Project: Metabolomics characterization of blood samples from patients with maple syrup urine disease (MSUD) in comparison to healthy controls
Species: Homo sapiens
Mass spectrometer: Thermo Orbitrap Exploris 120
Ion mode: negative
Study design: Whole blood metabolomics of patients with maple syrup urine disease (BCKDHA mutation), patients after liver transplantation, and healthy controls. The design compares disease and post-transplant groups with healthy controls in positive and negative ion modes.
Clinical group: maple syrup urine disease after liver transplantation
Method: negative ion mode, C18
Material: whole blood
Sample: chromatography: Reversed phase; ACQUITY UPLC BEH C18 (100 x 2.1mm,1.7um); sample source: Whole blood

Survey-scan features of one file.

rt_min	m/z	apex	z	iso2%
2.00	341.179	4.7e4	-	-
2.00	291.160	4.2e4	-	-
2.00	146.966	4.1e5	-	-
2.00	277.145	1.6e5	-	-
2.00	232.047	1.3e5	-	-
2.00	262.096	9.8e4	-	-
2.00	302.963	7.7e4	-	-
2.00	312.855	7.3e4	-	-
2.00	525.199	5.8e4	-	-
2.00	327.181	5.0e4	-	-
2.00	167.144	5.0e4	-	-
2.00	226.909	4.6e4	-	-
2.00	134.895	7.5e5	-	-
2.00	441.998	3.7e5	-	-
2.00	300.852	1.1e5	-	-
2.00	262.896	9.3e4	-	-
2.00	318.954	8.3e4	-	-
2.00	429.192	5.9e4	-	-
2.00	741.094	5.1e4	-	-
2.01	534.985	1.3e5	-	-
2.01	233.043	1.1e5	-	-
2.01	388.909	6.0e4	-	-
2.01	183.139	5.7e4	-	-
2.01	343.176	4.7e4	-	-
2.01	644.960	4.7e4	-	-
2.01	397.920	4.4e4	-	-
2.01	276.054	1.5e5	-	-
2.01	231.050	6.6e4	-	-
2.01	195.139	5.7e4	-	-
2.01	246.895	5.3e4	-	-
2.02	362.197	4.5e4	-	-
2.02	162.934	2.2e5	-	-
2.02	257.176	2.1e5	-	-
2.02	321.949	1.7e5	-	-
2.02	351.120	7.1e4	-	-
2.02	160.943	5.9e4	-	-
2.03	255.197	1.6e5	-	-
2.03	489.214	1.3e5	-	-
2.03	207.139	9.9e4	-	-
2.03	177.055	9.0e4	-	-
2.03	191.071	6.2e4	-	-
2.03	520.199	5.0e4	-	-
2.03	440.003	4.2e4	-	-
2.03	171.139	4.8e5	1	-
2.03	517.130	4.1e5	1	-
2.03	194.082	2.5e5	-	-
2.03	428.874	2.4e5	-	-
2.03	251.132	2.4e5	-	-
2.03	325.120	1.3e5	-	-
2.03	421.155	1.2e5	-	-
2.03	471.196	1.0e5	-	-
2.03	488.895	9.2e4	-	-
2.03	176.059	6.7e4	-	-
2.03	318.905	6.7e4	-	-
2.03	316.908	6.4e4	-	-
2.03	485.104	5.9e4	-	-
2.04	134.895	7.3e5	-	-
2.04	431.184	7.0e5	1	-
2.04	128.950	5.6e5	-	-
2.04	448.174	4.9e5	-	-
2.04	430.871	1.8e5	-	-
2.04	241.181	1.4e5	-	-
2.04	426.877	1.3e5	-	-
2.04	295.137	1.2e5	-	-
2.04	557.129	9.7e4	-	-
2.04	486.898	5.8e4	-	-
2.04	337.133	5.7e4	-	-
2.04	325.239	4.9e4	-	-
2.04	98.939	6.8e5	-	-
2.04	513.122	2.9e5	1	-
2.04	156.945	2.1e5	-	-
2.04	283.137	1.5e5	-	-
2.04	159.942	1.0e5	-	-
2.04	229.181	8.7e4	-	-
2.04	432.868	7.9e4	-	-
2.04	423.153	6.9e4	-	-
2.04	490.892	6.9e4	-	-
2.04	337.239	5.9e4	-	-
2.04	339.120	4.7e4	-	-
2.04	193.940	4.7e4	-	-
2.04	347.259	4.4e4	-	-
2.05	89.024	5.4e5	-	-
2.05	388.167	8.3e4	-	-
2.05	457.204	6.0e4	-	-
2.05	320.190	4.8e4	-	-
2.05	216.922	4.8e4	-	-
2.05	356.205	4.5e4	-	-
2.05	359.242	5.3e5	1	-
2.05	371.153	3.1e5	1	-
2.05	314.238	3.0e5	1	80
2.05	358.245	2.8e5	1	34
2.05	353.231	1.8e5	-	-
2.05	116.921	1.3e5	-	-
2.05	399.254	6.1e4	-	-
2.05	416.976	6.0e4	-	-
2.05	499.215	5.0e4	-	-
2.05	117.056	4.3e4	-	-
2.05	161.936	6.5e5	-	-
2.05	413.197	2.7e5	1	-
2.05	857.519	1.2e5	-	-
2.05	453.139	8.9e4	-	-
2.05	339.215	5.8e4	-	-
2.05	415.160	5.7e4	-	-
2.05	119.024	4.3e4	-	-
2.06	215.922	3.6e5	-	-
2.06	132.943	3.5e5	-	-
2.06	225.150	1.7e5	-	-
2.06	583.256	1.4e5	1	-
2.06	91.022	1.1e5	-	-
2.06	414.979	8.9e4	-	-
2.06	297.047	7.9e4	-	-
2.06	301.239	5.2e4	-	-
2.06	318.974	5.0e4	-	-
2.06	294.143	4.9e4	-	-
2.06	447.190	4.8e4	-	-
2.06	313.079	5.1e5	-	-
2.06	449.174	1.6e5	1	37
2.06	465.286	1.2e5	-	-
2.06	314.078	7.7e4	-	-
2.06	514.259	7.7e4	-	-
2.06	132.923	6.0e4	-	-
2.06	210.931	5.3e4	-	-
2.06	384.966	4.4e4	-	-
2.07	102.932	3.7e5	-	-
2.07	185.911	1.9e5	-	-
2.07	317.212	7.9e4	-	-
2.07	343.228	6.4e4	-	-
2.07	476.193	6.4e4	-	-
2.07	244.954	4.9e4	-	-
2.07	293.139	2.3e5	-	-
2.07	204.085	6.2e4	-	-
2.07	311.982	4.8e4	-	-
2.07	819.595	4.3e4	-	-
2.08	216.880	3.8e5	-	-
2.08	401.302	2.5e5	1	-
2.08	197.155	1.0e5	-	-
2.08	130.941	9.0e4	-	-
2.08	858.586	7.5e4	-	-
2.08	655.117	5.3e4	-	-
2.08	832.571	4.3e4	-	-
2.08	190.859	5.7e5	-	-
2.08	299.149	4.2e5	1	-
2.08	463.166	2.1e5	-	-
2.08	677.162	1.3e5	1	-
2.08	173.882	8.1e4	-	-
2.08	365.140	6.5e4	-	-
2.08	465.163	5.7e4	-	-
2.08	267.197	5.0e4	-	-
2.09	397.078	2.9e5	-	-
2.09	365.073	1.5e5	-	-
2.09	327.164	7.9e4	-	-
2.09	237.950	7.9e4	-	-
2.09	449.150	5.3e4	-	-
2.09	295.159	1.9e5	-	-
2.09	645.157	1.2e5	-	-
2.09	350.126	9.9e4	-	-
2.09	455.153	8.3e4	-	-
2.09	474.113	7.0e4	-	-
2.09	576.201	7.0e4	-	-
2.09	327.254	6.7e4	-	-
2.09	763.588	4.8e4	-	-
2.09	382.131	1.6e5	-	-
2.09	131.947	1.2e5	-	-
2.09	608.207	9.6e4	-	-
2.09	451.087	7.1e4	-	-
2.09	429.301	6.8e4	-	-
2.09	239.165	4.9e4	-	-
2.09	191.858	4.4e4	-	-
2.10	116.929	7.6e5	-	-
2.10	293.212	3.2e5	1	-
2.10	319.228	3.2e5	1	-
2.10	219.875	2.7e5	-	-
2.10	487.158	9.0e4	-	-
2.10	611.037	7.8e4	-	-
2.10	307.159	7.6e4	-	-
2.10	339.254	5.8e4	-	-
2.10	162.030	5.5e4	-	-
2.10	345.244	5.0e4	-	-
2.10	205.050	4.6e4	-	-
2.10	112.052	4.5e4	-	-
2.10	233.155	2.2e5	-	-
2.10	309.153	2.0e5	-	-
2.10	449.255	1.6e5	1	-
2.10	285.244	1.5e5	-	-
2.10	185.155	1.3e5	-	-
2.10	194.853	7.4e4	-	-
2.10	231.896	5.4e4	-	-
2.10	516.273	4.9e4	-	-
2.11	341.251	1.1e5	-	-
2.11	303.233	6.8e4	-	-
2.11	329.251	5.3e4	-	-
2.11	748.569	4.7e4	-	-
2.11	596.334	4.6e4	-	-
2.11	505.213	4.1e4	-	-
2.11	864.576	9.6e4	-	-
2.11	112.999	4.7e4	-	-
2.12	243.197	3.3e5	1	-
2.12	131.947	1.1e5	-	-
2.12	144.866	9.4e4	-	-
2.12	216.038	5.1e4	-	-
